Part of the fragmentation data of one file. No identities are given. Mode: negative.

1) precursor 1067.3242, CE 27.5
DOMINANT (over 50%): [595.130,300.027]
MAJOR (20 to 50%): [271.025]
MINOR (5 to 20%): [255.030,301.033,596.133,243.030]
TRACE (up to 5%): [151.004,367.176,272.029,178.998,427.197]

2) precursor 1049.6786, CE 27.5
DOMINANT (over 50%): [255.233,480.309]
MINOR (5 to 20%): [78.959,224.069,481.313,256.236]
TRACE (up to 5%): [554.346,168.043,152.996]

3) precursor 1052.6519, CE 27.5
DOMINANT (over 50%): [557.320,255.233]
MAJOR (20 to 50%): [480.309,481.313,256.236,482.315]
MINOR (5 to 20%): [78.959,257.240,483.318,558.321,224.069,152.996]
TRACE (up to 5%): [258.241]

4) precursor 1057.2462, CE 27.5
DOMINANT (over 50%): [463.088,300.027]
MAJOR (20 to 50%): [271.025,301.035,255.030]
MINOR (5 to 20%): [593.151,151.004,284.033,464.091,243.030,227.035]
TRACE (up to 5%): [178.999,272.029,107.014,285.039]

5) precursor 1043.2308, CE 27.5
DOMINANT (over 50%): [463.088,300.027]
MAJOR (20 to 50%): [271.025,301.035,255.030]
MINOR (5 to 20%): [151.004,243.030,579.135,464.091,284.033]
TRACE (up to 5%): [227.035,178.998,272.029,285.039]

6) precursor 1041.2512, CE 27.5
DOMINANT (over 50%): [463.088,300.027]
MAJOR (20 to 50%): [271.025,301.035]
MINOR (5 to 20%): [255.030,151.004,464.091,243.030]
TRACE (up to 5%): [178.999,272.030,227.035,577.154]

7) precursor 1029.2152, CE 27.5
DOMINANT (over 50%): [565.120,300.027]
MAJOR (20 to 50%): [271.025]
MINOR (5 to 20%): [255.030,301.034,566.123,243.030,463.088]
TRACE (up to 5%): [151.004,272.030,178.998]

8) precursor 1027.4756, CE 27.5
DOMINANT (over 50%): [473.145]
MAJOR (20 to 50%): [221.097]
MINOR (5 to 20%): [195.081,223.113,249.092,474.149,93.035,119.050]
TRACE (up to 5%): [475.151,143.050,163.040,219.081,222.101,248.084,293.081,131.050,147.045]

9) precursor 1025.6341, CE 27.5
DOMINANT (over 50%): [255.233,480.309]
MINOR (5 to 20%): [78.959,224.069,481.313,256.236]
TRACE (up to 5%): [530.300,168.043,152.996]

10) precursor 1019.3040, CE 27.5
DOMINANT (over 50%): [121.030,523.197]
MINOR (5 to 20%): [524.201]
TRACE (up to 5%): [401.160,371.113,122.033,386.138]

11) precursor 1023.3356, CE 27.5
DOMINANT (over 50%): [613.229,165.056,150.032]
MAJOR (20 to 50%): [565.208,417.155,181.051,195.066,166.027]
MINOR (5 to 20%): [149.024,549.124,614.232,137.025,284.033,122.037,255.030,151.004,71.014,180.043,205.050,165.020,817.290]
TRACE (up to 5%): [402.132]

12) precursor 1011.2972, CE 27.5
DOMINANT (over 50%): [463.088,300.027]
MAJOR (20 to 50%): [271.025,301.035]
MINOR (5 to 20%): [255.030,151.004,464.091,243.030]
TRACE (up to 5%): [178.999,73.029,272.029,101.024,71.014,163.004,107.014,227.035]

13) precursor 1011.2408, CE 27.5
DOMINANT (over 50%): [447.093,300.027]
MAJOR (20 to 50%): [301.035,255.030,563.140,271.025,284.032]
MINOR (5 to 20%): [227.035,151.004,448.096,285.039,243.030,178.999]
TRACE (up to 5%): [256.034,564.145,163.004,107.014,272.029,302.039]

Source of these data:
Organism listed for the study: Euonymus alatus
Acquired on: Q Exactive
Project: Reference metabolome of Euonymus alatus, several tissues, redundant spectra removed
